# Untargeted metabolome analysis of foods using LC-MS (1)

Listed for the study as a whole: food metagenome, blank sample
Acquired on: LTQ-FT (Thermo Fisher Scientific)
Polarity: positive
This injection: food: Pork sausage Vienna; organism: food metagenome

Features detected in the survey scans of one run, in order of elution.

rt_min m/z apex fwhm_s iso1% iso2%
101.44 800.584 2.1e4 50 - -
101.50 286.143 8.2e4 176 20 -
101.50 496.338 5.4e4 110 - -
101.50 706.580 4.0e4 22 - -
101.50 1014.864 3.9e4 46 - -
101.50 748.643 3.8e4 27 - -
101.50 624.199 3.2e4 46 - -
101.50 808.625 3.1e4 71 - -
101.50 612.182 3.0e4 78 - -
101.50 1124.117 2.8e4 28 - -
101.50 613.686 2.6e4 36 - -
101.50 669.389 2.3e4 27 - -
101.50 655.366 1.5e4 65 - -
101.57 267.268 9.2e4 22 27 -
101.57 1264.133 6.9e4 20 - -
101.57 741.603 6.1e4 15 - -
101.57 965.808 5.5e4 22 80 -
101.57 546.356 5.3e4 114 - -
101.57 967.409 4.4e4 73 - -
101.57 774.564 4.4e4 151 - -
101.57 283.263 4.4e4 25 - -
101.57 673.540 4.3e4 15 - -
101.57 297.242 4.0e4 22 - -
101.57 720.564 3.9e4 18 - -
101.57 519.209 3.3e4 45 - -
101.57 562.069 3.2e4 28 - -
101.57 641.558 3.0e4 54 - -
101.57 689.578 2.7e4 24 - -
101.57 610.566 2.2e4 115 - -
101.57 748.517 2.2e4 24 - -
101.57 518.835 2.1e4 30 - -
101.64 305.247 8.5e4 21 - -
101.64 677.017 3.3e4 24 - -
101.64 667.370 2.8e4 15 - -
101.64 738.578 2.3e4 41 - -
101.64 655.577 2.2e4 28 - -
101.64 1326.131 2.1e4 21 - -
101.64 772.545 1.9e4 34 - -
101.64 343.263 1.4e4 34 - -
101.69 641.357 4.7e4 13 - -
101.69 1286.180 3.3e4 20 - -
101.74 336.326 8.6e4 20 - -
101.74 394.332 4.1e4 12 - -
101.74 368.262 3.0e4 36 - -
101.74 490.329 1.2e4 21 - -
101.78 541.367 8.9e4 16 37 -
101.78 384.253 7.7e4 24 - -
101.78 384.293 1.8e4 29 - -
101.84 535.326 5.8e4 18 - -
101.84 563.350 4.1e4 24 - -
101.84 680.482 1.2e4 20 - -
101.90 606.354 3.1e4 24 - -
101.90 510.320 2.7e4 37 - -
101.90 524.337 2.5e4 30 - -
101.90 516.973 2.1e4 16 - -
101.96 329.305 3.6e4 22 - -
101.96 312.159 1.5e4 93 - -
102.04 1015.830 2.3e4 31 - -
102.04 249.205 1.9e4 30 - -
102.20 287.148 1.3e4 83 - -
102.26 750.203 5.2e4 83 - -
102.26 1265.132 5.2e4 30 79 -
102.26 561.193 5.1e4 38 - -
102.26 955.865 4.7e4 52 - -
102.26 959.680 4.5e4 38 - -
102.26 560.322 4.4e4 38 - -
102.26 941.888 3.8e4 30 - -
102.33 936.825 8.9e4 20 - -
102.33 965.804 6.9e4 12 - -
102.33 843.093 6.4e4 36 - -
102.33 892.814 5.5e4 17 - -
102.33 612.643 4.8e4 38 - -
102.33 673.218 4.3e4 34 - -
102.33 967.821 4.3e4 38 - -
102.33 922.838 3.9e4 25 - -
102.33 675.748 3.8e4 34 - -
102.33 671.548 3.2e4 33 - -
102.33 198.185 2.8e4 158 - -
102.33 966.129 2.4e4 38 - -
102.40 562.950 6.4e4 54 - -
102.40 962.239 5.9e4 42 - -
102.40 422.271 5.8e4 25 - -
102.40 281.248 5.3e4 17 - -
102.40 1013.869 5.2e4 29 78 -
102.40 401.283 5.1e4 30 - -
102.40 297.242 5.0e4 29 - -
102.40 517.714 4.8e4 41 - -
102.40 391.284 4.6e4 20 - -
102.40 283.262 4.3e4 25 - -
102.40 741.602 4.1e4 41 - -
102.40 538.481 3.3e4 46 - -
102.40 677.019 3.1e4 28 - -
102.40 706.584 2.9e4 38 - -
102.40 520.711 2.4e4 40 - -
102.47 954.863 6.2e4 53 - -
102.47 512.466 5.8e4 65 54 -
102.47 254.248 4.3e4 16 - -
102.47 741.593 3.8e4 28 - -
102.47 615.791 1.6e4 54 - -
102.61 1087.322 2.3e4 24 - -
102.61 510.323 1.4e4 19 - -
102.67 610.184 8.5e4 68 60 42
102.67 1072.497 2.7e4 28 - -
102.73 638.590 7.4e4 19 - -
102.73 1093.494 6.9e4 27 76 -
102.73 497.313 6.1e4 15 - -
102.73 1088.529 5.0e4 15 - -
102.73 352.321 3.8e4 23 - -
102.73 1071.513 3.6e4 16 - -
102.79 383.364 2.5e4 20 - -
102.79 427.299 2.1e4 20 - -
102.86 625.557 7.6e4 19 52 -
102.86 939.854 4.9e4 21 - -
102.86 685.520 2.1e4 18 - -
102.93 424.284 7.9e4 19 28 -
102.93 525.342 5.9e4 18 - -
102.93 443.326 4.5e4 15 - -
102.93 357.169 1.7e4 14 - -
102.93 517.341 9.3e3 18 - -
102.99 905.818 8.7e4 16 69 -
102.99 638.500 6.5e4 16 - -
102.99 643.455 4.9e4 16 - -
102.99 542.348 4.1e4 16 43 -
102.99 652.517 3.3e4 16 - -
102.99 624.365 2.4e4 16 - -
102.99 533.287 2.0e4 14 - -
102.99 603.461 1.9e4 12 - -
102.99 263.237 1.9e4 14 - -
102.99 1088.346 1.5e4 20 - -
103.05 328.263 7.8e4 18 26 -
103.05 639.550 4.3e4 42 53 -
103.05 694.487 1.7e4 35 - -
103.09 491.328 3.6e4 20 - -
103.09 563.834 1.8e4 28 - -
103.09 847.063 1.1e4 28 - -
103.09 747.504 5.1e3 34 - -
103.13 966.106 9.1e3 26 - -
103.16 624.200 6.4e4 28 - -
103.16 843.094 2.8e4 74 - -
103.16 655.578 1.9e4 40 - -
103.19 306.279 7.2e4 19 27 -
103.19 939.866 6.1e4 20 39 -
103.19 913.819 4.4e4 16 73 -
103.19 400.321 2.2e4 14 - -
103.19 954.857 2.0e4 37 - -
103.19 1013.859 1.6e4 11 - -
103.19 1287.177 1.5e4 19 - -
103.24 549.369 1.7e4 14 - -
103.24 694.491 1.4e4 108 - -
103.24 391.285 9.0e3 24 - -
103.31 655.373 7.5e4 16 - -
103.31 965.864 5.7e4 18 - -
103.31 290.248 3.2e4 18 - -
103.31 1120.619 1.7e4 34 - -
103.40 448.284 7.1e4 19 34 -
103.40 563.346 1.1e4 25 - -
103.40 454.284 1.1e4 16 - -
103.40 249.206 9.1e3 77 - -
103.45 292.263 4.1e4 18 - -
103.45 524.336 3.7e4 22 30 -
103.45 607.256 1.9e4 13 - -
103.50 763.393 2.0e4 18 - -
103.50 542.348 1.9e4 23 - -
103.55 364.320 1.0e4 44 - -
103.61 690.540 1.2e4 52 - -
103.66 729.557 3.0e4 12 - -
103.66 498.333 1.6e4 15 - -
103.70 485.337 8.3e4 16 34 -
103.70 826.571 7.6e4 12 - -
103.70 420.250 3.9e4 18 - -
103.70 509.348 3.6e4 18 - -
103.70 817.511 3.4e4 12 - -
103.70 683.406 3.1e4 21 58 -
103.70 456.321 2.8e4 15 - -
103.75 710.562 2.7e4 18 - -
103.75 614.741 1.7e4 28 - -
103.75 667.374 8.3e3 24 - -
103.81 748.641 1.9e4 28 - -
103.81 841.123 1.4e4 22 - -
103.81 316.264 1.2e4 15 - -
103.86 584.359 4.6e4 16 40 -
103.86 352.320 3.1e4 16 - -
103.90 631.255 2.3e4 10 - -
103.90 612.643 1.5e4 28 - -
103.90 598.376 1.3e4 10 - -
103.95 954.871 1.7e4 26 - -
103.95 370.333 1.2e4 12 - -
103.98 1251.159 2.9e4 15 - -
103.98 645.598 1.5e4 27 - -
104.02 342.279 6.9e4 18 27 -
104.02 533.287 1.8e4 9 - -
104.02 624.361 1.6e4 12 - -
104.02 426.301 1.5e4 12 - -
104.02 535.353 1.4e4 15 - -
104.06 430.332 3.3e4 15 - -
104.06 542.349 3.3e4 15 - -
104.06 414.300 2.6e4 15 - -
104.06 964.826 2.0e4 37 - -
104.06 760.577 1.7e4 12 - -
104.06 504.312 1.5e4 13 - -
